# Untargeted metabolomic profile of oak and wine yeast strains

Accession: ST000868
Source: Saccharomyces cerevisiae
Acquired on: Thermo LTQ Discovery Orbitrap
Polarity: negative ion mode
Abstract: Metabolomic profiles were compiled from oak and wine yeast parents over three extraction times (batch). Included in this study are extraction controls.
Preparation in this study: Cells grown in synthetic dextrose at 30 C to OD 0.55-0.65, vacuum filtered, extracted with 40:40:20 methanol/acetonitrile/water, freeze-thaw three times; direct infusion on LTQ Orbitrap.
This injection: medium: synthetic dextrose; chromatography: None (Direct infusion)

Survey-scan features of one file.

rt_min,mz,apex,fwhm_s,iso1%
0.04,163.938,7.3e4,3,-
0.04,163.975,5.8e4,12,-
0.05,655.685,1.5e5,2,-
0.05,163.950,9.9e4,2,-
0.05,163.961,9.4e4,2,-
0.05,656.070,3.0e5,4,-
0.05,164.002,1.1e5,5,-
0.05,699.715,4.1e4,4,-
0.06,337.205,4.3e4,3,-
0.07,656.127,2.7e5,5,-
0.07,356.997,2.5e4,3,-
0.08,656.237,4.1e5,3,-
0.08,656.200,3.4e5,3,-
0.08,164.076,8.5e4,8,-
0.08,338.988,8.5e4,2,-
0.08,326.562,6.3e4,4,-
0.08,164.148,5.5e4,6,-
0.08,656.831,4.6e4,5,-
0.08,485.910,4.3e4,4,-
0.08,195.715,4.2e4,3,-
0.09,656.477,2.6e5,6,-
0.09,164.066,9.0e4,6,-
0.09,72.940,6.3e4,4,-
0.09,216.897,3.6e4,3,-
0.10,96.960,7.8e6,3,-
0.10,656.555,1.2e5,4,-
0.10,314.864,9.9e4,4,-
0.10,72.964,2.8e4,2,-
0.10,656.872,2.3e5,5,-
0.10,656.496,2.1e5,4,-
0.10,656.301,2.0e5,5,-
0.10,656.645,1.9e5,3,-
0.10,326.568,1.4e5,3,-
0.10,164.134,8.3e4,3,-
0.10,164.142,7.5e4,7,-
0.10,72.945,6.2e4,4,-
0.10,164.089,6.2e4,6,-
0.10,354.063,5.2e4,7,-
0.10,314.878,5.2e4,7,-
0.10,72.956,5.0e4,4,-
0.10,164.167,4.7e4,7,-
0.10,72.978,4.3e4,3,-
0.10,72.958,4.1e4,5,-
0.10,72.942,4.0e4,6,-
0.10,72.950,4.0e4,6,-
0.10,156.991,3.6e4,2,-
0.10,369.039,3.6e4,3,-
0.11,96.960,1.2e7,3,-
0.11,352.832,1.3e5,8,-
0.11,164.093,7.9e4,5,-
0.11,195.710,6.6e4,5,-
0.11,72.938,5.4e4,6,-
0.11,164.139,4.8e4,6,-
0.11,346.055,4.1e4,6,-
0.12,325.184,1.0e5,9,-
0.12,97.960,9.4e4,8,-
0.12,313.238,2.8e4,4,-
0.13,656.101,3.2e5,2,-
0.13,265.148,1.7e5,10,-
0.13,311.168,1.2e5,9,26
0.13,271.228,9.8e4,7,-
0.13,98.965,9.8e4,8,-
0.13,163.959,7.2e4,4,-
0.13,299.259,6.9e4,10,-
0.13,72.934,6.0e4,4,-
0.13,195.927,4.0e4,4,-
0.13,178.963,3.8e4,9,-
0.14,253.217,5.6e6,8,-
0.14,194.928,3.5e6,7,-
0.14,281.248,3.3e6,8,14
0.14,227.202,1.3e6,8,14
0.14,79.958,1.3e6,7,-
0.14,255.233,1.0e6,10,15
0.14,216.909,4.7e5,8,-
0.14,656.171,4.0e5,7,-
0.14,330.851,3.6e5,7,-
0.14,196.923,2.6e5,7,-
0.14,102.056,1.4e5,11,-
0.14,655.763,1.2e5,5,-
0.14,655.605,1.1e5,7,-
0.14,234.883,1.1e5,11,-
0.14,466.773,1.0e5,8,-
0.14,370.803,1.0e5,6,-
0.14,332.847,6.2e4,3,-
0.14,655.439,5.8e4,3,-
0.14,196.932,5.1e4,8,-
0.14,233.883,4.8e4,6,-
0.14,292.895,4.2e4,6,-
0.14,353.200,3.9e4,7,-
0.14,72.864,3.6e4,4,-
0.14,114.056,3.3e4,2,-
0.14,104.036,2.8e4,3,-
0.14,98.956,5.7e5,9,-
0.14,368.807,4.4e5,8,-
0.14,656.593,2.9e5,4,-
0.14,119.035,1.9e5,11,-
0.14,87.009,9.6e4,16,-
0.14,326.602,8.7e4,4,-
0.14,72.952,6.0e4,3,-
0.14,164.172,5.3e4,4,-
0.14,72.993,2.5e4,8,-
0.15,59.014,2.2e5,14,-
0.15,326.588,2.2e5,5,-
0.15,171.139,1.5e5,10,-
0.15,199.170,1.3e5,9,-
0.15,504.729,1.2e5,7,-
0.15,655.723,8.4e4,5,-
0.15,421.226,6.3e4,10,-
0.15,163.942,5.5e4,5,-
0.15,428.818,5.5e4,5,-
0.15,297.153,5.4e4,6,-
0.15,433.280,5.2e4,8,-
0.15,72.858,4.1e4,4,-
0.15,506.725,4.0e4,4,-
0.15,72.866,3.9e4,7,-
0.16,232.883,2.8e6,9,-
0.16,254.220,8.8e5,8,-
0.16,89.025,5.8e5,12,-
0.16,164.039,9.3e4,7,-
0.16,225.186,6.0e4,6,-
0.16,81.953,4.9e4,5,-
0.16,397.226,2.6e4,5,-
0.17,656.135,3.9e5,5,-
0.17,234.878,1.4e5,7,-
0.17,163.987,8.7e4,4,-
0.17,72.896,7.3e4,2,-
0.17,488.755,4.4e4,8,-
0.18,656.123,4.2e5,7,-
0.18,656.401,4.0e5,7,-
0.18,71.014,2.6e5,18,-
0.18,164.018,7.9e4,8,-
0.18,72.930,4.9e4,7,-
0.18,269.212,3.4e4,5,-
0.18,96.970,5.1e5,2,-
0.18,655.989,2.3e5,4,-
0.18,72.882,7.2e4,8,-
0.18,655.666,6.8e4,6,-
0.18,655.541,6.1e4,2,-
0.18,326.625,4.3e4,3,-
0.18,404.044,3.7e4,3,-
0.19,179.056,6.1e5,15,-
0.19,91.040,4.3e5,9,-
0.19,232.893,3.7e5,8,-
0.19,655.767,3.3e5,2,105
0.19,655.888,2.6e5,4,-
0.19,655.700,1.7e5,2,-
0.19,450.902,1.6e5,8,-
0.19,163.981,9.7e4,3,-
0.19,259.022,7.9e4,13,-
0.19,96.963,7.6e4,7,-
0.19,272.056,7.5e4,5,-
0.19,130.088,7.0e4,15,-
0.19,656.512,6.8e4,2,-
0.19,116.072,6.1e4,9,-
0.19,679.501,5.7e4,7,-
0.19,255.224,5.4e4,10,-
0.19,72.879,5.3e4,4,-
0.19,215.033,5.1e4,9,-
0.19,163.954,4.8e4,6,-
0.19,72.861,4.8e4,4,-
0.19,452.900,3.8e4,3,-
0.19,254.865,3.1e4,7,-
0.20,194.937,7.7e5,6,-
0.20,277.023,6.4e5,6,-
0.20,314.979,2.3e5,12,-
0.20,655.852,2.0e5,3,-
0.20,495.042,1.8e5,11,-
0.20,164.048,1.1e5,3,-
0.20,254.958,9.7e4,9,-
0.20,206.937,9.5e4,12,-
0.20,656.461,8.8e4,3,-
0.20,406.763,6.5e4,4,-
0.20,434.928,5.3e4,9,-
0.20,163.965,4.5e4,3,-
0.21,326.577,2.2e5,8,-
0.21,655.927,1.9e5,7,-
0.21,143.035,1.4e5,18,-
0.21,270.839,1.4e5,7,-
0.21,72.903,8.5e4,7,-
0.21,163.994,7.1e4,2,-
0.21,72.912,5.4e4,18,-
0.21,214.049,5.3e4,14,-
0.21,114.028,4.4e4,3,-
0.21,72.873,4.2e4,7,-
0.21,278.037,3.2e4,5,-
0.22,656.237,5.6e5,7,-
0.22,78.959,1.6e5,14,-
0.22,180.060,5.3e4,15,-
0.22,127.052,4.9e4,13,-
0.22,485.911,4.3e4,5,-
0.22,656.308,3.5e5,3,-
0.22,164.095,1.0e5,3,-
0.22,164.052,9.9e4,4,-
0.22,306.076,6.9e4,7,-
0.22,280.985,6.2e4,9,-
0.22,281.969,4.8e4,7,-
0.22,330.870,3.4e4,5,-
0.22,81.644,3.2e4,6,-
0.23,277.033,5.1e5,7,-
0.23,134.916,2.0e5,12,-
